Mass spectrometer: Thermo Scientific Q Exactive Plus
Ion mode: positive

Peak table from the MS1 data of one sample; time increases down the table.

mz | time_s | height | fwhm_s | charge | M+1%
113.9635 | 13 | 1.7e6 | 10 | - | -
88.0756 | 15 | 1.9e6 | 11 | - | -
88.0756 | 21 | 1.8e6 | 4 | - | -
113.9635 | 21 | 1.5e6 | 6 | - | -
118.0860 | 25 | 2.8e6 | 5 | - | -
113.9635 | 25 | 1.5e6 | 14 | - | -
158.9611 | 26 | 1.2e6 | 5 | - | -
118.0859 | 30 | 2.7e6 | 9 | - | -
158.9611 | 32 | 1.2e6 | 10 | - | -
112.1118 | 38 | 7.4e5 | 7 | - | -
140.5258 | 39 | 2.3e6 | 6 | - | -
287.9589 | 39 | 1.0e6 | 4 | - | -
119.0138 | 39 | 9.3e5 | 6 | - | -
114.5582 | 39 | 7.1e5 | 4 | - | -
403.9374 | 39 | 5.1e5 | 3 | - | -
425.9514 | 40 | 2.3e6 | 4 | - | -
400.9382 | 40 | 1.9e6 | 5 | - | -
382.9275 | 40 | 1.6e6 | 3 | - | -
285.0232 | 40 | 1.4e6 | 6 | - | -
426.9528 | 40 | 1.3e6 | 4 | - | -
187.0561 | 40 | 1.2e6 | 6 | - | -
401.9394 | 40 | 1.2e6 | 4 | - | -
288.9555 | 40 | 1.1e6 | 4 | - | -
355.9793 | 40 | 1.1e6 | 5 | - | -
165.0507 | 40 | 1.1e6 | 5 | - | -
270.9452 | 40 | 1.0e6 | 4 | - | -
269.9483 | 40 | 9.8e5 | 4 | - | -
130.5216 | 40 | 7.6e5 | 3 | - | -
383.9289 | 40 | 7.3e5 | 3 | - | -
395.9593 | 40 | 7.3e5 | 3 | - | -
125.5297 | 40 | 6.8e5 | 4 | - | -
384.9251 | 40 | 6.6e5 | 3 | - | -
164.0401 | 40 | 5.9e5 | 2 | - | -
410.9225 | 40 | 5.1e5 | 3 | - | -
170.0460 | 40 | 2.9e6 | 5 | 1 | 13
100.5475 | 40 | 2.6e6 | 6 | - | -
416.9154 | 40 | 2.5e6 | 3 | - | -
268.9476 | 40 | 2.4e6 | 4 | - | -
286.9581 | 40 | 2.3e6 | 6 | - | -
371.9570 | 40 | 2.2e6 | 4 | 1 | 25
439.9317 | 40 | 1.9e6 | 4 | 1 | 46
245.9946 | 40 | 1.8e6 | 4 | - | -
284.0271 | 40 | 1.4e6 | 4 | - | -
111.5406 | 40 | 1.1e6 | 3 | - | -
126.9831 | 40 | 9.5e5 | 3 | - | -
269.0103 | 40 | 9.5e5 | 5 | - | -
84.0344 | 40 | 8.3e5 | 4 | - | -
311.9716 | 40 | 6.5e5 | 4 | - | -
116.0017 | 40 | 6.3e5 | 4 | - | -
428.8978 | 40 | 6.1e5 | 4 | - | -
338.9698 | 40 | 5.5e5 | 4 | - | -
286.9226 | 40 | 5.2e5 | 5 | - | -
203.0336 | 40 | 5.0e5 | 5 | - | -
357.9773 | 40 | 4.6e5 | 3 | - | -
353.9464 | 41 | 3.8e6 | 3 | 1 | 31
312.9197 | 41 | 3.6e6 | 4 | 1 | 21
346.9080 | 41 | 3.5e6 | 3 | - | -
442.8774 | 41 | 3.5e6 | 3 | 1 | 37
108.5362 | 41 | 3.4e6 | 4 | - | -
145.0131 | 41 | 3.2e6 | 3 | - | -
273.9543 | 41 | 3.2e6 | 3 | - | -
398.9048 | 41 | 2.9e6 | 3 | 1 | 44
330.9303 | 41 | 2.9e6 | 4 | 1 | 32
369.9241 | 41 | 2.8e6 | 3 | - | -
88.9902 | 41 | 2.8e6 | 5 | - | -
91.0243 | 41 | 2.7e6 | 3 | - | -
101.5274 | 41 | 2.7e6 | 3 | - | -
137.0066 | 41 | 2.5e6 | 3 | - | -
127.0025 | 41 | 2.4e6 | 3 | - | -
424.9551 | 41 | 2.4e6 | 4 | - | -
88.0231 | 41 | 2.2e6 | 3 | - | -
171.9914 | 41 | 2.2e6 | 4 | - | -
156.0140 | 41 | 2.2e6 | 5 | - | -
95.5453 | 41 | 2.1e6 | 4 | - | -
94.5435 | 41 | 2.0e6 | 5 | - | -
458.8549 | 41 | 2.0e6 | 3 | - | -
142.0348 | 41 | 2.0e6 | 5 | - | -
102.5354 | 41 | 1.9e6 | 3 | - | -
275.9875 | 41 | 1.8e6 | 4 | - | -
309.9741 | 41 | 1.8e6 | 6 | - | -
243.9593 | 41 | 1.8e6 | 4 | - | -
284.9251 | 41 | 1.7e6 | 4 | - | -
184.9595 | 41 | 1.6e6 | 4 | - | -
183.9628 | 41 | 1.6e6 | 4 | - | -
124.4999 | 41 | 1.6e6 | 3 | - | -
402.9361 | 41 | 1.4e6 | 4 | - | -
227.9840 | 41 | 1.4e6 | 3 | - | -
414.8825 | 41 | 1.4e6 | 3 | - | -
104.0490 | 41 | 1.4e6 | 4 | - | -
192.0616 | 41 | 1.3e6 | 4 | - | -
426.9001 | 41 | 1.3e6 | 3 | - | -
305.9617 | 41 | 1.3e6 | 4 | - | -
171.0055 | 41 | 1.2e6 | 4 | - | -
103.5505 | 41 | 1.2e6 | 3 | - | -
417.9165 | 41 | 1.2e6 | 3 | - | -
140.0274 | 41 | 1.2e6 | 6 | - | -
556.8577 | 41 | 1.2e6 | 2 | - | -
387.9345 | 41 | 1.1e6 | 3 | - | -
418.9133 | 41 | 1.1e6 | 4 | - | -
348.9411 | 41 | 1.0e6 | 3 | - | -
337.9690 | 41 | 9.8e5 | 4 | - | -
302.9357 | 41 | 9.5e5 | 4 | - | -
93.0428 | 41 | 9.4e5 | 5 | - | -
120.9806 | 41 | 8.9e5 | 3 | - | -
139.0176 | 41 | 8.8e5 | 5 | - | -
325.9516 | 41 | 8.7e5 | 5 | - | -
97.4246 | 41 | 8.5e5 | 5 | - | -
148.5145 | 41 | 8.5e5 | 4 | - | -
261.9699 | 41 | 8.3e5 | 3 | - | -
513.8875 | 41 | 7.0e5 | 3 | - | -
97.0282 | 41 | 6.0e5 | 4 | - | -
108.9618 | 41 | 5.8e5 | 4 | - | -
164.0667 | 41 | 5.6e5 | 4 | - | -
137.0245 | 41 | 5.4e5 | 5 | - | -
140.0018 | 41 | 5.4e5 | 4 | - | -
87.9934 | 42 | 2.6e6 | 5 | - | -
128.5194 | 42 | 2.1e6 | 3 | - | -
124.0242 | 42 | 1.9e6 | 5 | - | -
115.4946 | 42 | 1.3e6 | 3 | - | -
220.9433 | 42 | 1.1e6 | 5 | - | -
512.8850 | 42 | 1.1e6 | 4 | - | -
158.1650 | 42 | 9.9e5 | 3 | - | -
98.9752 | 42 | 9.7e5 | 5 | - | -
136.5082 | 42 | 9.7e5 | 4 | - | -
114.0216 | 42 | 8.1e5 | 4 | - | -
228.6136 | 42 | 7.7e5 | 6 | - | -
106.9630 | 42 | 5.8e5 | 3 | - | -
168.0767 | 43 | 2.9e6 | 2 | - | -
170.0923 | 43 | 1.5e6 | 2 | - | -
182.0923 | 43 | 1.3e6 | 4 | - | -
157.0739 | 43 | 8.0e5 | 2 | - | -
217.0487 | 43 | 6.5e5 | 6 | - | -
224.1320 | 43 | 6.2e5 | 3 | - | -
194.0325 | 44 | 2.0e6 | 4 | - | -
185.0686 | 44 | 1.9e6 | 3 | - | -
152.0705 | 44 | 1.3e6 | 3 | - | -
184.1079 | 44 | 8.4e5 | 2 | - | -
266.1595 | 45 | 2.6e6 | 2 | - | -
151.6255 | 45 | 2.1e6 | 2 | - | -
84.9113 | 45 | 1.7e6 | 3 | - | -
86.9086 | 45 | 8.8e5 | 4 | - | -
202.0198 | 45 | 2.4e6 | 4 | - | -
190.0020 | 45 | 2.2e6 | 2 | - | -
205.1544 | 45 | 2.1e6 | 4 | - | -
319.1608 | 45 | 1.9e6 | 5 | - | -
189.1344 | 45 | 1.3e6 | 4 | - | -
122.5863 | 45 | 1.2e6 | 3 | - | -
239.1387 | 45 | 9.5e5 | 10 | - | -
99.5835 | 45 | 8.9e5 | 4 | - | -
241.0309 | 45 | 7.7e5 | 4 | - | -
215.1263 | 45 | 4.4e5 | 4 | - | -
167.0735 | 46 | 3.8e6 | 2 | - | -
124.5310 | 46 | 3.6e6 | 2 | - | -
189.0176 | 46 | 2.3e6 | 2 | - | -
104.1106 | 46 | 2.2e6 | 2 | - | -
224.1127 | 46 | 1.9e6 | 4 | - | -
121.0117 | 46 | 1.7e6 | 2 | - | -
201.9333 | 46 | 1.2e6 | 2 | - | -
260.0986 | 46 | 7.8e5 | 3 | - | -
101.0709 | 46 | 7.0e5 | 3 | - | -
170.0116 | 46 | 4.6e5 | 7 | - | -
383.1649 | 46 | 4.6e5 | 4 | - | -
336.1397 | 46 | 4.4e5 | 3 | - | -
163.9777 | 47 | 3.7e6 | 3 | - | -
112.0504 | 47 | 3.6e6 | 2 | - | -
289.1503 | 47 | 3.5e6 | 4 | - | -
177.1002 | 47 | 3.3e6 | 2 | - | -
273.0749 | 47 | 3.1e6 | 2 | - | -
114.0548 | 47 | 2.8e6 | 3 | - | -
132.0654 | 47 | 2.2e6 | 3 | - | -
275.1236 | 47 | 2.2e6 | 2 | - | -
149.0576 | 47 | 1.6e6 | 2 | - | -
204.0976 | 47 | 1.6e6 | 4 | - | -
229.1294 | 47 | 1.6e6 | 3 | - | -
118.0609 | 47 | 1.4e6 | 2 | - | -
170.0423 | 47 | 1.4e6 | 2 | - | -
221.1131 | 47 | 1.1e6 | 3 | - | -
194.1021 | 47 | 1.0e6 | 4 | - | -
262.1031 | 47 | 9.8e5 | 4 | - | -
158.0923 | 47 | 9.2e5 | 6 | - | -
131.0337 | 47 | 8.9e5 | 3 | - | -
169.0276 | 47 | 8.5e5 | 4 | - | -
136.5894 | 47 | 8.0e5 | 3 | - | -
191.0659 | 47 | 7.3e5 | 3 | - | -
188.0663 | 47 | 7.3e5 | 3 | - | -
173.0555 | 47 | 6.9e5 | 4 | - | -
98.0599 | 47 | 6.6e5 | 6 | - | -
234.1082 | 47 | 5.8e5 | 4 | - | -
282.1184 | 47 | 5.3e5 | 6 | - | -
235.1286 | 47 | 5.0e5 | 4 | - | -
113.5866 | 47 | 4.8e5 | 4 | - | -
249.0453 | 47 | 3.8e6 | 3 | - | -
200.0439 | 47 | 3.8e6 | 2 | - | -
139.5308 | 47 | 3.6e6 | 3 | - | -
191.1024 | 47 | 3.4e6 | 3 | - | -
164.0916 | 47 | 3.0e6 | 3 | - | -
259.1398 | 47 | 2.8e6 | 3 | - | -
85.0285 | 47 | 2.2e6 | 4 | - | -
186.0161 | 47 | 2.2e6 | 3 | - | -
177.0868 | 47 | 2.1e6 | 3 | - | -
265.0228 | 47 | 2.1e6 | 3 | - | -
97.0283 | 47 | 1.7e6 | 5 | - | -
247.1399 | 47 | 1.6e6 | 3 | - | -
252.1076 | 47 | 1.5e6 | 3 | - | -
143.0501 | 47 | 1.5e6 | 3 | - | -
122.5368 | 47 | 1.5e6 | 3 | - | -
183.0500 | 47 | 1.2e6 | 2 | - | -
235.0923 | 47 | 1.1e6 | 4 | - | -
543.1312 | 47 | 1.1e6 | 3 | - | -
178.0708 | 47 | 1.1e6 | 6 | - | -
310.1493 | 47 | 1.0e6 | 3 | - | -
148.5362 | 47 | 9.9e5 | 3 | - | -
434.2239 | 47 | 9.9e5 | 3 | - | -
266.1234 | 47 | 9.6e5 | 6 | - | -
143.0189 | 47 | 9.4e5 | 3 | - | -
157.0608 | 47 | 8.7e5 | 3 | - | -
371.1007 | 47 | 8.3e5 | 11 | - | -
270.1179 | 47 | 8.1e5 | 3 | - | -
187.0712 | 47 | 8.0e5 | 6 | - | -
98.9752 | 47 | 7.4e5 | 3 | - | -
208.1178 | 47 | 6.8e5 | 7 | - | -
130.5255 | 47 | 6.7e5 | 3 | - | -
83.0605 | 47 | 5.5e5 | 3 | - | -
243.1448 | 47 | 4.8e5 | 3 | - | -
222.1334 | 47 | 4.4e5 | 3 | - | -
162.0760 | 48 | 3.3e6 | 5 | - | -
360.1496 | 48 | 2.9e6 | 5 | - | -
180.0867 | 48 | 2.3e6 | 4 | - | -
205.0818 | 48 | 2.1e6 | 4 | - | -
168.0654 | 48 | 1.7e6 | 5 | - | -
365.1049 | 48 | 1.6e6 | 3 | - | -
145.0494 | 48 | 1.6e6 | 4 | - | -
127.0388 | 48 | 1.4e6 | 7 | - | -
462.1810 | 48 | 1.3e6 | 3 | - | -
163.0605 | 48 | 1.2e6 | 6 | - | -
432.1705 | 48 | 1.2e6 | 3 | - | -
192.0864 | 48 | 1.0e6 | 8 | - | -
220.0814 | 48 | 8.2e5 | 6 | - | -
275.0705 | 48 | 8.2e5 | 3 | - | -
325.1128 | 48 | 8.1e5 | 3 | - | -
233.0058 | 48 | 7.7e5 | 4 | - | -
260.0529 | 49 | 3.6e6 | 4 | - | -
249.1443 | 49 | 2.2e6 | 3 | - | -
117.0675 | 49 | 1.7e6 | 4 | - | -
476.1602 | 49 | 1.7e6 | 3 | - | -
202.0708 | 49 | 9.9e5 | 4 | - | -
262.1395 | 49 | 9.7e5 | 6 | - | -
448.1652 | 49 | 8.1e5 | 3 | - | -
202.0819 | 49 | 6.6e5 | 4 | - | -
219.0974 | 50 | 2.2e6 | 4 | - | -
201.0867 | 50 | 1.8e6 | 4 | - | -
94.0650 | 50 | 1.2e6 | 4 | - | -
337.1599 | 50 | 1.2e6 | 6 | - | -
259.0922 | 50 | 1.1e6 | 3 | - | -
192.1228 | 50 | 9.4e5 | 6 | - | -
301.1501 | 50 | 4.5e5 | 6 | - | -
260.1239 | 50 | 3.4e6 | 3 | - | -
95.0602 | 50 | 3.1e6 | 3 | - | -
142.0861 | 50 | 2.8e6 | 3 | - | -
263.1235 | 50 | 2.6e6 | 3 | - | -
320.1448 | 50 | 2.4e6 | 4 | - | -
81.0448 | 50 | 2.3e6 | 4 | - | -
257.1493 | 50 | 2.1e6 | 2 | - | -
263.1599 | 50 | 2.0e6 | 2 | - | -
172.0967 | 50 | 1.9e6 | 4 | - | -
315.1546 | 50 | 1.9e6 | 3 | - | -
291.1547 | 50 | 1.9e6 | 3 | - | -
224.1279 | 50 | 1.8e6 | 2 | - | -
244.0925 | 50 | 1.8e6 | 3 | - | -
268.1036 | 50 | 1.8e6 | 4 | - | -
290.1342 | 50 | 1.7e6 | 3 | - | -
310.1132 | 50 | 1.7e6 | 5 | - | -
205.1182 | 50 | 1.6e6 | 6 | - | -
102.0912 | 50 | 1.5e6 | 4 | - | -
318.1292 | 50 | 1.5e6 | 4 | - | -
185.0918 | 50 | 1.5e6 | 2 | - | -
258.1084 | 50 | 1.4e6 | 4 | - | -
202.1071 | 50 | 1.3e6 | 4 | - | -
150.0770 | 50 | 1.3e6 | 4 | - | -
170.0810 | 50 | 1.3e6 | 3 | - | -
275.1597 | 50 | 1.3e6 | 6 | - | -
232.1291 | 50 | 1.3e6 | 4 | - | -
307.1497 | 50 | 1.2e6 | 3 | - | -
220.1179 | 50 | 1.2e6 | 4 | - | -
157.0971 | 50 | 1.2e6 | 4 | - | -
274.1395 | 50 | 1.1e6 | 4 | - | -
351.1755 | 50 | 1.1e6 | 4 | - | -
264.1076 | 50 | 1.1e6 | 4 | - | -
82.0652 | 50 | 1.1e6 | 4 | - | -
234.0969 | 50 | 1.1e6 | 4 | - | -
259.1651 | 50 | 1.1e6 | 3 | - | -
241.1544 | 50 | 9.5e5 | 5 | - | -
334.1603 | 50 | 9.5e5 | 4 | - | -
272.1602 | 50 | 9.0e5 | 4 | - | -
126.0548 | 50 | 8.5e5 | 4 | - | -
274.1031 | 50 | 8.4e5 | 5 | - | -
300.1551 | 50 | 8.3e5 | 6 | - | -
99.0440 | 50 | 8.3e5 | 7 | - | -
214.0707 | 50 | 7.8e5 | 3 | - | -
125.0708 | 50 | 7.7e5 | 6 | - | -
234.1336 | 50 | 7.5e5 | 3 | - | -
276.1551 | 50 | 7.5e5 | 6 | - | -
287.1235 | 50 | 7.1e5 | 3 | - | -
117.0545 | 50 | 7.0e5 | 7 | - | -
137.0505 | 50 | 6.9e5 | 4 | - | -
110.0599 | 50 | 6.7e5 | 3 | - | -
83.0493 | 50 | 6.5e5 | 5 | - | -
238.0921 | 50 | 6.3e5 | 4 | - | -
232.0814 | 50 | 5.9e5 | 3 | - | -
313.1404 | 51 | 3.8e6 | 2 | - | -
158.0810 | 51 | 3.2e6 | 3 | - | -
206.1021 | 51 | 3.2e6 | 3 | - | -
190.1072 | 51 | 2.8e6 | 4 | - | -
184.0602 | 51 | 2.5e6 | 4 | - | -
217.1546 | 51 | 2.5e6 | 4 | - | -
434.1884 | 51 | 2.5e6 | 2 | - | -
229.1182 | 51 | 2.3e6 | 3 | - | -
303.1548 | 51 | 2.3e6 | 4 | - | -
198.0759 | 51 | 2.2e6 | 3 | - | -
233.1493 | 51 | 2.2e6 | 3 | - | -
229.1545 | 51 | 2.2e6 | 2 | - | -
212.1028 | 51 | 2.0e6 | 3 | - | -
230.0658 | 51 | 1.9e6 | 3 | - | -
274.0918 | 51 | 1.9e6 | 2 | - | -
261.1444 | 51 | 1.9e6 | 3 | - | -
152.1068 | 51 | 1.8e6 | 2 | - | -
272.1239 | 51 | 1.8e6 | 4 | - | -
200.1026 | 51 | 1.7e6 | 4 | - | -
233.1131 | 51 | 1.7e6 | 4 | - | -
190.0708 | 51 | 1.6e6 | 4 | - | -
278.1236 | 51 | 1.4e6 | 3 | - | -
199.1075 | 51 | 1.4e6 | 4 | - | -
380.1811 | 51 | 1.4e6 | 3 | - | -
543.2018 | 51 | 1.2e6 | 2 | - | -
129.1021 | 51 | 1.2e6 | 4 | - | -
215.1025 | 51 | 1.2e6 | 4 | - | -
305.1339 | 51 | 1.1e6 | 4 | - | -
242.1133 | 51 | 1.1e6 | 4 | - | -
122.0964 | 51 | 1.1e6 | 2 | - | -
228.0976 | 51 | 1.0e6 | 4 | - | -
304.1498 | 51 | 9.9e5 | 4 | - | -
200.0914 | 51 | 9.8e5 | 4 | - | -
262.1283 | 51 | 9.2e5 | 3 | - | -
241.1181 | 51 | 8.5e5 | 6 | - | -
96.0442 | 51 | 8.1e5 | 4 | - | -
190.0787 | 51 | 8.1e5 | 2 | - | -
232.1179 | 51 | 7.7e5 | 5 | - | -
248.1241 | 51 | 5.9e5 | 6 | - | -
158.1175 | 51 | 5.9e5 | 3 | - | -
253.1183 | 51 | 5.0e5 | 3 | - | -
111.0440 | 51 | 4.6e5 | 7 | - | -
255.1449 | 53 | 1.2e6 | 9 | - | -
309.1079 | 53 | 5.4e5 | 4 | - | -
95.0438 | 53 | 4.5e5 | 5 | - | -
210.0759 | 54 | 2.6e6 | 6 | - | -
175.0015 | 54 | 1.2e6 | 5 | - | -
189.0522 | 54 | 7.7e5 | 5 | - | -
214.0590 | 54 | 7.0e5 | 5 | - | -
89.0597 | 54 | 5.3e5 | 6 | - | -
335.1810 | 54 | 4.9e5 | 5 | - | -
196.1543 | 54 | 4.9e5 | 5 | - | -
265.1115 | 54 | 4.9e5 | 6 | - | -
151.0964 | 55 | 3.5e6 | 5 | - | -
279.1337 | 55 | 2.5e6 | 7 | - | -
112.0317 | 55 | 2.5e6 | 5 | - | -
187.0086 | 55 | 1.6e6 | 5 | - | -
282.1909 | 55 | 1.5e6 | 3 | - | -
117.5178 | 55 | 1.3e6 | 5 | - | -
168.1230 | 55 | 1.1e6 | 5 | - | -
156.9807 | 55 | 1.1e6 | 5 | - | -
268.1402 | 55 | 1.1e6 | 5 | - | -
108.5125 | 55 | 1.1e6 | 5 | - | -
321.0663 | 55 | 7.6e5 | 4 | - | -
238.1184 | 55 | 7.4e5 | 7 | - | -
174.9914 | 55 | 7.3e5 | 5 | - | -
173.1647 | 55 | 6.7e5 | 6 | - | -
121.0371 | 55 | 6.2e5 | 4 | - | -
184.0272 | 55 | 5.9e5 | 5 | - | -
87.0935 | 55 | 5.6e5 | 4 | - | -
291.0560 | 55 | 5.4e5 | 5 | - | -
233.0505 | 55 | 4.9e5 | 5 | - | -
332.0737 | 55 | 4.9e5 | 5 | - | -
377.0561 | 55 | 3.5e6 | 5 | 1 | 24
393.0335 | 55 | 2.5e6 | 5 | 1 | 15
277.0403 | 55 | 2.4e6 | 4 | - | -
200.0402 | 55 | 2.1e6 | 5 | - | -
229.1546 | 55 | 2.0e6 | 5 | 1 | 13
129.0258 | 55 | 1.6e6 | 5 | - | -
300.0561 | 55 | 1.3e6 | 4 | 1 | 17
147.0126 | 55 | 1.2e6 | 5 | - | -
120.0206 | 55 | 1.2e6 | 4 | - | -
242.0423 | 55 | 1.2e6 | 5 | - | -
198.0072 | 55 | 1.1e6 | 5 | - | -
296.1702 | 55 | 8.6e5 | 3 | - | -
203.0314 | 55 | 7.4e5 | 5 | - | -
165.0757 | 55 | 6.9e5 | 5 | - | -
182.1020 | 55 | 6.8e5 | 5 | - | -
223.0563 | 55 | 6.5e5 | 5 | - | -
115.0389 | 55 | 4.9e5 | 7 | - | -
123.5396 | 55 | 4.6e5 | 5 | - | -
